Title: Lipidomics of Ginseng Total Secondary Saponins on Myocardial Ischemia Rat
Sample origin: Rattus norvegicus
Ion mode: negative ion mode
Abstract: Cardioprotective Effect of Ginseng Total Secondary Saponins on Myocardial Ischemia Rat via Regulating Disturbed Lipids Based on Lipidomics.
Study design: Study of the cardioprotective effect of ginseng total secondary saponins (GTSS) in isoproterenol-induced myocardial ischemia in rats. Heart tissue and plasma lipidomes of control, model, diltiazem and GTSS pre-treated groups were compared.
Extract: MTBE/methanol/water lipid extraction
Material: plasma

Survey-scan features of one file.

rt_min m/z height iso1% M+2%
12.46 866.593 6.9e3 - -
12.46 879.475 5.6e3 - -
12.46 879.715 4.2e3 - -
12.46 879.367 3.9e3 107 -
12.46 878.359 3.6e3 240 -
12.46 761.619 3.1e3 - -
12.48 879.485 6.2e3 - -
12.50 555.304 9.6e3 - -
12.50 762.567 8.3e3 - -
12.51 864.613 1.3e4 74 -
12.53 843.584 1.5e4 58 -
12.53 713.475 1.4e4 49 38
12.53 850.561 9.5e3 - -
12.53 768.532 9.1e3 - -
12.53 837.551 5.2e3 - -
12.54 795.552 1.5e4 - -
12.54 977.768 1.3e4 - -
12.54 863.567 1.1e4 59 -
12.56 748.535 1.2e4 - -
12.56 402.293 9.6e3 - -
12.58 855.689 9.5e3 - -
12.58 855.450 9.0e3 38 -
12.58 855.399 6.7e3 - -
12.58 854.187 4.6e3 - -
12.58 853.995 3.0e3 - -
12.59 854.339 1.2e4 199 -
12.59 854.860 1.1e4 58 -
12.59 854.807 1.1e4 62 -
12.59 855.407 9.6e3 - -
12.59 854.906 9.3e3 79 -
12.59 854.322 8.1e3 113 -
12.59 804.603 8.0e3 - -
12.59 855.125 7.7e3 124 -
12.59 854.880 7.6e3 83 -
12.59 854.973 7.4e3 87 -
12.59 854.890 7.3e3 100 -
12.59 854.852 7.3e3 86 -
12.59 854.923 7.3e3 86 -
12.59 854.263 7.3e3 86 -
12.59 854.288 7.2e3 153 -
12.59 854.313 6.7e3 155 -
12.59 854.991 6.5e3 111 -
12.59 854.304 6.5e3 160 -
12.59 854.949 6.3e3 114 -
12.59 854.983 6.0e3 119 -
12.59 854.278 6.0e3 - -
12.59 854.202 5.0e3 - -
12.59 854.039 4.2e3 - -
12.59 853.561 3.8e3 105 -
12.59 853.810 3.2e3 - -
12.61 892.608 1.1e4 - -
12.61 855.204 5.4e3 146 -
12.62 862.598 9.3e3 - -
12.64 830.353 1.0e4 183 -
12.64 830.369 9.8e3 163 -
12.64 831.711 8.3e3 - -
12.64 831.466 7.8e3 - -
12.64 830.327 6.9e3 119 -
12.64 831.840 5.3e3 - -
12.64 831.855 5.1e3 - -
12.64 830.223 4.9e3 - -
12.64 830.098 4.8e3 221 -
12.66 831.639 1.2e4 43 -
12.66 830.344 8.6e3 74 -
12.66 830.276 8.2e3 125 -
12.66 830.294 7.9e3 93 -
12.66 830.795 7.3e3 - -
12.66 831.700 7.1e3 - -
12.66 889.582 6.7e3 - -
12.66 830.335 6.6e3 124 -
12.66 830.310 6.4e3 143 -
12.66 830.886 6.3e3 81 -
12.66 830.945 5.7e3 - -
12.66 830.916 5.5e3 71 -
12.66 830.068 5.5e3 211 -
12.66 830.996 5.4e3 146 -
12.66 830.230 5.1e3 - -
12.66 830.870 4.9e3 123 -
12.66 830.214 4.7e3 - -
12.66 831.826 4.3e3 - -
12.69 749.536 1.4e4 - -
12.70 716.070 6.0e3 - -
12.70 716.027 5.1e3 - -
12.72 718.496 1.4e4 - -
12.72 716.967 8.1e3 84 -
12.72 717.054 6.5e3 128 -
12.72 716.044 5.2e3 - -
12.72 715.822 4.9e3 159 -
12.73 716.911 8.4e3 88 -
12.73 716.948 7.9e3 89 -
12.73 716.954 7.3e3 96 -
12.73 716.016 6.9e3 204 -
12.73 716.168 6.7e3 - -
12.73 716.211 6.3e3 - -
12.73 716.094 5.7e3 - -
12.73 717.228 4.9e3 123 -
12.73 715.876 4.6e3 180 -
12.73 715.939 4.0e3 - -
12.73 715.897 3.0e3 - -
12.75 774.545 1.2e4 - -
